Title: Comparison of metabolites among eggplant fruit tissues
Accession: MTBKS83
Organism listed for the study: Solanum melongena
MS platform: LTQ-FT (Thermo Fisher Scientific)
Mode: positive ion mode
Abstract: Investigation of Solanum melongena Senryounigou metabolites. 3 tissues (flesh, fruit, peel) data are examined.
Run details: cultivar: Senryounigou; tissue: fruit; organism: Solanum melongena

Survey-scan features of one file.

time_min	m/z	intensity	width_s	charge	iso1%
15.92	1139.701	7.0e2	47	-	-
15.96	810.349	1.3e3	21	-	-
16.00	117.571	2.8e3	10	-	-
16.00	543.713	2.6e3	31	2	89
16.00	1494.496	1.8e3	13	-	-
16.00	448.172	1.7e3	15	-	-
16.00	1123.678	1.5e3	63	-	-
16.00	376.048	1.5e3	89	-	-
16.00	1102.621	1.2e3	73	-	-
16.00	376.052	6.7e2	21	-	-
16.00	543.693	6.2e2	26	-	-
16.04	1057.248	2.8e3	18	-	-
16.04	391.272	6.9e2	62	-	-
16.08	617.235	2.1e3	11	-	-
16.08	540.613	1.8e3	54	-	-
16.08	626.280	1.0e3	42	-	-
16.12	376.019	1.2e3	31	-	-
16.17	811.443	8.8e2	29	-	-
16.21	1215.392	1.5e3	16	-	-
16.21	266.233	1.1e3	47	-	-
16.21	810.894	1.0e3	39	-	-
16.26	811.464	5.9e2	24	-	-
16.30	379.039	1.9e3	118	-	-
16.34	609.242	9.3e2	50	-	-
16.34	611.288	8.8e2	19	-	-
16.34	1101.636	7.8e2	21	-	-
16.43	294.264	9.9e2	75	-	-
16.48	1119.780	6.7e2	18	-	-
16.48	810.985	6.6e2	16	-	-
16.52	265.144	2.4e3	10	-	-
16.52	603.169	8.0e2	16	-	-
16.56	603.194	1.7e3	18	-	-
16.56	502.272	1.2e3	18	-	-
16.56	840.370	1.2e3	20	-	-
16.56	405.448	7.8e2	31	-	-
16.56	380.042	7.7e2	83	-	-
16.56	625.250	6.2e2	23	-	-
16.60	810.942	1.8e3	430	-	-
16.60	810.963	1.4e3	66	-	-
16.60	610.246	5.1e2	15	-	-
16.64	1012.252	3.0e3	15	-	-
16.64	811.373	9.2e2	42	-	-
16.64	324.207	7.6e2	20	-	-
16.68	266.232	1.4e3	111	-	-
16.68	502.229	1.1e3	15	-	-
16.68	502.221	1.1e3	20	-	-
16.68	840.249	9.9e2	29	-	-
16.68	502.244	8.1e2	15	-	-
16.73	391.286	2.6e3	16	-	-
16.73	502.264	2.1e3	15	-	-
16.73	411.166	2.0e3	22	-	-
16.73	502.238	2.0e3	20	-	-
16.73	840.272	1.7e3	31	-	-
16.73	854.334	1.7e3	26	-	-
16.73	304.634	1.3e3	282	-	-
16.78	540.613	1.7e3	27	-	-
16.78	840.348	1.3e3	42	-	-
16.78	376.023	1.1e3	13	-	-
16.78	304.641	1.1e3	32	-	-
16.78	379.029	5.6e2	19	-	-
16.82	198.185	1.1e3	88	-	-
16.82	405.197	1.0e3	32	-	-
16.82	626.279	8.5e2	14	-	-
16.87	376.009	5.0e2	16	-	-
16.96	1104.709	9.9e2	16	-	-
16.96	610.300	8.1e2	64	-	-
16.96	1118.549	7.1e2	19	-	-
17.00	324.207	9.8e2	29	-	-
17.00	1101.644	8.2e2	22	-	-
17.05	822.263	1.0e3	21	-	-
17.09	642.278	1.4e3	11	-	-
17.09	603.193	1.3e3	14	-	-
17.09	810.898	1.3e3	27	-	-
17.14	551.352	1.9e3	23	-	-
17.14	708.737	1.7e3	14	-	-
17.27	811.920	2.9e3	15	-	-
17.27	609.307	2.6e3	163	-	-
17.27	1101.612	2.6e3	15	-	-
17.27	378.016	2.5e3	65	-	-
17.27	691.331	2.4e3	14	-	-
17.27	1191.387	2.1e3	13	-	-
17.27	376.019	2.1e3	13	-	-
17.27	235.177	1.7e3	96	-	-
17.27	235.173	1.2e3	170	-	-
17.27	610.272	1.1e3	16	-	-
17.27	609.319	7.3e2	21	-	-
17.27	811.466	7.3e2	24	-	-
17.39	1190.385	3.1e3	22	-	-
17.39	829.197	2.8e3	19	-	-
17.39	987.465	2.3e3	12	-	-
17.43	828.995	3.0e3	17	-	-
17.43	376.019	1.3e3	9	-	-
17.46	728.171	3.3e3	18	-	-
17.46	964.381	2.6e3	20	-	-
17.46	177.544	2.0e3	23	-	-
17.46	266.232	1.9e3	35	-	-
17.50	379.038	2.6e3	22	-	-
17.50	726.172	2.4e3	25	-	-
17.50	726.155	2.4e3	25	-	-
17.50	355.127	2.4e3	15	-	-
17.50	355.152	6.7e2	14	-	-
17.54	355.067	3.0e3	13	-	-
17.54	355.124	2.9e3	15	-	-
17.54	534.281	2.7e3	11	-	-
17.54	400.160	2.5e3	9	-	-
17.54	372.134	2.3e3	15	-	-
17.54	177.555	1.6e3	13	-	-
17.54	118.365	1.4e3	11	-	-
17.54	372.138	1.4e3	18	-	-
17.54	380.038	1.3e3	140	-	-
17.54	118.365	1.3e3	9	-	-
17.54	355.135	1.2e3	15	-	-
17.54	118.364	1.0e3	13	-	-
17.57	177.553	3.2e3	20	-	-
17.57	177.554	3.1e3	11	-	-
17.57	178.051	2.7e3	11	-	-
17.57	747.154	2.3e3	11	-	-
17.57	118.366	2.0e3	11	-	-
17.57	118.365	1.2e3	18	-	-
17.61	372.110	1.8e3	15	-	-
17.61	372.115	1.6e3	15	-	-
17.61	324.207	8.7e2	22	-	-
17.65	378.045	1.1e3	38	-	-
17.68	376.019	1.7e3	48	-	-
17.72	198.185	1.7e3	12	-	-
17.72	378.016	1.6e3	76	-	-
17.72	1102.789	9.9e2	48	-	-
17.76	828.994	1.9e3	56	-	-
17.76	502.255	1.9e3	37	-	-
17.76	1116.882	1.7e3	9	-	-
17.76	391.289	1.3e3	37	-	-
17.80	829.396	3.0e3	22	-	-
17.84	709.239	2.2e3	30	-	-
17.84	377.041	1.6e3	86	-	-
17.88	691.163	2.2e3	15	-	-
17.92	810.393	1.8e3	47	-	-
17.96	609.242	9.4e2	33	-	-
18.00	603.194	2.6e3	10	-	-
18.00	540.613	1.7e3	43	-	-
18.00	1101.576	8.3e2	15	-	-
18.04	294.264	1.1e3	18	-	-
18.04	610.299	6.9e2	46	-	-
18.09	724.139	1.6e3	13	-	-
18.09	1289.344	1.4e3	18	-	-
18.09	405.197	1.0e3	94	-	-
18.09	724.187	9.7e2	24	-	-
18.09	884.343	9.0e2	21	-	-
18.13	707.132	3.2e3	19	-	-
18.13	724.174	2.1e3	19	-	-
18.13	724.230	1.5e3	21	-	-
18.13	353.583	1.4e3	11	-	-
18.13	707.217	1.4e3	16	-	-
18.13	708.221	1.1e3	21	-	-
18.13	625.248	6.0e2	16	-	-
18.18	707.161	2.0e3	19	-	-
18.18	707.206	1.9e3	21	-	-
18.22	1213.375	2.5e3	13	1	66
18.22	1123.679	1.5e3	16	-	-
18.27	198.185	1.4e3	47	-	-
18.31	822.309	3.1e3	48	1	46
18.31	691.332	2.4e3	29	-	-
18.31	502.239	2.0e3	13	-	-
18.31	1118.689	1.4e3	43	-	-
18.31	1101.577	1.1e3	40	1	88
18.35	919.255	2.7e3	13	1	45
18.35	224.186	1.3e3	43	-	-
18.35	810.850	8.2e2	46	-	-
18.39	617.235	1.9e3	16	-	-
18.44	458.130	2.4e3	11	-	-
18.48	376.053	9.6e2	68	-	-
18.58	689.318	2.2e3	16	-	-
18.58	1102.750	1.3e3	76	-	-
18.62	311.113	2.1e3	16	-	-
18.62	745.222	1.7e3	16	-	-
18.62	293.102	1.6e3	13	-	-
18.62	381.036	1.4e3	88	-	-
18.66	1197.379	2.1e3	13	-	-
18.66	609.241	1.1e3	24	-	-
18.71	385.114	3.3e3	8	-	-
18.71	469.354	1.4e3	66	-	-
18.71	1141.659	9.5e2	71	-	-
18.75	1213.374	2.1e3	13	-	-
18.80	829.196	1.5e3	32	-	-
18.80	473.183	9.1e2	11	-	-
18.84	810.461	1.7e3	100	-	-
18.84	1118.687	1.6e3	21	-	-
18.88	1181.350	3.0e3	11	-	-
18.88	551.352	1.8e3	112	-	-
18.97	249.206	1.7e3	92	-	-
18.97	810.390	1.2e3	26	2	100
19.01	406.106	2.7e3	12	-	-
19.05	391.287	1.6e3	23	-	-
19.05	811.443	9.7e2	12	-	-
19.09	1331.354	2.5e3	15	-	-
19.13	378.016	2.1e3	26	-	-
19.13	235.173	1.8e3	15	-	-
19.13	1102.536	1.0e3	19	-	-
19.13	376.053	8.6e2	19	-	-
19.13	266.228	6.9e2	66	-	-
19.18	707.149	1.6e3	10	-	-
19.22	378.045	1.3e3	63	-	-
19.22	541.281	1.1e3	29	-	-
19.22	811.376	1.1e3	105	-	-
19.27	266.232	2.1e3	59	-	-
19.27	376.019	1.7e3	36	-	-
19.41	1118.689	1.7e3	42	-	-
19.41	304.634	1.3e3	71	-	-
19.45	1101.785	2.0e3	53	1	69
19.45	339.099	1.3e3	13	-	-
19.45	382.030	1.1e3	18	-	-
19.45	1139.616	7.0e2	16	-	-
19.50	378.016	1.8e3	16	-	-
19.54	721.198	3.1e3	18	-	-
19.54	1228.395	1.4e3	19	-	-
19.54	609.243	1.3e3	68	-	-
19.54	1118.639	1.2e3	60	-	-
19.54	810.829	9.5e2	38	-	-
19.58	249.206	1.5e3	18	-	-
19.76	376.032	1.5e3	163	-	-
19.80	609.268	2.2e3	27	-	-
19.80	405.197	9.8e2	15	-	-
19.84	611.288	1.6e3	10	-	-
19.84	810.888	1.4e3	32	-	-
19.84	378.045	1.4e3	48	-	-
19.84	236.186	1.3e3	14	-	-
19.87	1285.312	2.9e3	22	-	-
19.87	1302.344	2.6e3	27	-	-
19.87	378.016	2.1e3	27	-	-
19.87	1494.505	2.1e3	30	-	-
19.87	376.019	1.8e3	30	-	-
19.87	811.445	9.9e2	85	-	-
19.95	377.042	2.0e3	29	-	-
19.95	249.206	2.0e3	61	-	-
20.00	707.148	2.2e3	15	-	-
20.04	610.299	9.5e2	29	-	-
20.04	391.291	8.5e2	38	-	-
20.08	1101.784	1.9e3	155	-	-
20.08	304.634	1.1e3	15	-	-
20.12	810.828	1.1e3	151	-	-
20.16	378.015	1.6e3	10	-	-
20.16	1119.689	1.2e3	18	-	-
20.16	609.319	8.8e2	26	-	-
20.20	405.452	8.2e2	16	-	-
20.24	198.185	1.2e3	31	-	-
20.24	377.044	1.0e3	28	-	-
20.24	405.204	9.3e2	39	-	-
20.28	391.284	3.2e3	240	-	-
20.28	1101.644	1.1e3	26	-	-
20.33	1299.393	2.4e3	19	1	83
20.33	1118.666	7.1e2	24	-	-
20.38	611.287	7.0e2	24	-	-
20.42	376.031	2.3e3	71	-	-
20.42	378.056	5.4e2	24	-	-
20.51	721.198	3.0e3	11	-	-
20.55	551.352	1.9e3	21	-	-
20.55	810.349	1.3e3	84	-	-
20.55	379.031	6.3e2	33	-	-
20.55	610.312	6.0e2	18	-	-
20.60	236.184	2.1e3	84	-	-
20.60	810.395	1.9e3	94	-	-
20.60	1227.347	1.8e3	11	-	-
20.60	380.012	8.3e2	54	-	-
20.60	625.291	6.8e2	31	-	-
20.64	376.019	1.8e3	39	-	-
20.64	382.029	1.1e3	26	-	-
20.68	600.328	2.7e3	11	-	-
20.68	198.185	1.2e3	36	-	-
20.68	1102.535	9.1e2	41	-	-
20.68	188.018	8.8e2	44	-	-
20.73	266.233	1.9e3	70	-	-
20.73	294.264	9.9e2	49	-	-
20.73	391.294	6.5e2	54	-	-
20.80	378.016	1.9e3	39	-	-
20.80	1123.703	1.2e3	48	-	-
20.84	1141.659	1.3e3	52	-	-
20.89	1348.379	1.9e3	10	-	-
20.89	380.023	1.3e3	38	-	-
20.89	1118.391	1.1e3	10	-	-
20.89	382.030	7.3e2	26	-	-
20.93	1299.393	1.0e3	15	-	-
20.93	378.050	8.8e2	97	-	-
20.93	379.044	7.2e2	41	-	-
20.98	541.281	1.8e3	43	-	-
20.98	1120.695	6.8e2	18	-	-
21.02	224.186	1.4e3	74	-	-
21.02	405.448	8.1e2	31	-	-
21.02	117.589	6.4e2	48	-	-
21.06	378.016	1.9e3	26	-	-
21.12	811.397	9.9e2	18	-	-
21.16	611.287	1.5e3	26	-	-
21.19	377.042	1.2e3	30	-	-
21.24	721.199	2.8e3	18	-	-
21.24	625.249	9.2e2	46	-	-
21.28	810.895	1.6e3	59	-	-
21.28	811.377	1.2e3	82	-	-
21.28	188.017	9.7e2	27	-	-
21.28	391.292	7.0e2	61	-	-
21.28	378.057	6.6e2	23	-	-
21.28	188.013	5.6e2	17	-	-
21.32	610.247	5.4e2	22	-	-
21.36	378.016	2.0e3	10	-	-
21.36	470.202	1.6e3	10	-	-
21.36	1103.748	6.2e2	22	-	-
21.36	379.032	5.0e2	14	-	-
21.40	625.291	9.5e2	29	-	-
21.48	609.267	2.1e3	179	-	-
21.48	382.029	1.1e3	12	-	-
21.48	267.236	1.0e3	19	-	-
21.48	540.590	5.6e2	50	-	-
21.52	249.206	1.7e3	75	-	-
21.52	1119.780	1.1e3	76	-	-
21.52	1102.537	8.3e2	64	-	-
21.52	812.418	7.9e2	24	-	-
21.56	376.019	2.0e3	19	-	-
21.56	1101.822	9.9e2	95	-	-
21.56	1104.708	9.8e2	54	-	-
21.56	188.018	9.8e2	14	-	-
21.60	405.197	1.0e3	95	-	-
21.60	376.053	9.8e2	53	-	-
21.60	1119.855	8.2e2	22	-	-
21.64	1101.577	1.1e3	36	-	-
21.64	610.234	1.1e3	72	-	-
21.64	1139.615	1.1e3	59	-	-
21.68	863.546	1.4e3	10	-	-
21.68	810.326	1.3e3	124	1	46
21.68	266.227	6.5e2	21	-	-
21.71	378.016	2.4e3	31	-	-
21.71	1119.693	1.6e3	74	-	-
21.71	224.186	1.3e3	21	-	-
21.71	610.300	1.2e3	70	-	-
21.71	377.044	1.1e3	26	-	-
21.71	810.482	7.4e2	29	-	-
21.71	1119.554	6.5e2	15	-	-
21.71	236.176	6.2e2	22	-	-
21.76	1119.644	1.3e3	51	-	-
21.76	405.203	8.1e2	31	-	-
21.76	469.339	6.0e2	20	-	-
21.80	1299.331	2.5e3	10	-	-
21.80	1101.535	1.5e3	53	-	-
21.80	609.320	1.0e3	20	-	-
21.80	1118.597	7.4e2	31	-	-
21.80	1118.855	7.3e2	27	-	-
21.84	1118.775	1.9e3	19	-	-
21.84	609.268	1.9e3	66	-	-
21.84	405.448	1.0e3	33	-	-
21.84	811.464	9.2e2	79	-	-
21.84	266.227	6.0e2	31	-	-
21.88	376.019	1.8e3	31	-	-
21.88	1102.580	8.7e2	108	-	-
21.88	379.030	7.9e2	17	-	-
21.88	236.179	7.5e2	53	-	-
21.96	610.309	8.9e2	53	-	-
21.96	1118.551	8.6e2	32	-	-
22.00	266.232	2.2e3	46	-	-
22.00	188.018	7.7e2	20	-	-
22.04	470.357	7.3e2	15	-	-
22.08	258.563	2.9e3	9	-	-
22.08	266.234	1.7e3	18	-	-
22.08	324.207	1.2e3	50	-	-
22.12	551.352	1.8e3	48	2	92
22.12	811.443	1.5e3	71	-	-
22.15	1125.680	1.3e3	21	-	-
22.15	380.042	1.2e3	31	-	-
22.15	378.008	8.5e2	14	-	-
22.19	469.354	2.4e3	73	-	-
22.19	1103.640	1.0e3	34	-	-
22.19	377.032	7.1e2	24	-	-
22.23	382.030	1.3e3	26	-	-
22.27	1139.740	9.1e2	13	-	-
22.32	330.134	3.1e3	10	-	-
22.32	1119.818	1.4e3	26	-	-
22.32	1139.703	1.2e3	22	-	-
22.32	610.234	6.9e2	15	-	-
22.36	376.019	2.1e3	13	-	-
22.36	1123.704	1.7e3	20	-	-
22.36	376.048	1.7e3	129	-	-
22.40	198.185	1.1e3	15	-	-
22.49	1101.579	1.1e3	26	-	-
22.49	625.290	1.0e3	19	-	-
22.52	811.919	3.1e3	34	-	-
22.52	541.282	1.7e3	30	-	-
22.52	625.249	9.7e2	66	-	-
22.55	1494.499	2.8e3	30	-	-
22.55	870.389	1.7e3	8	-	-
22.55	304.637	1.4e3	41	-	-
22.59	1141.657	2.0e3	30	-	-
22.59	304.640	1.7e3	21	-	-
22.62	810.461	2.0e3	38	-	-
22.69	249.206	2.3e3	67	-	-
22.69	378.016	2.0e3	46	-	-
22.69	609.242	1.5e3	245	-	-
22.73	1101.644	1.2e3	28	-	-
22.76	516.281	3.0e3	10	-	-
22.76	515.720	2.9e3	8	-	-
22.76	376.019	2.8e3	17	-	-
22.76	1032.727	2.7e3	10	3	143
22.76	378.021	2.6e3	929	-	-
22.76	1031.174	1.9e3	11	-	-
22.76	343.830	1.9e3	8	-	-
22.76	1119.779	1.9e3	20	-	-
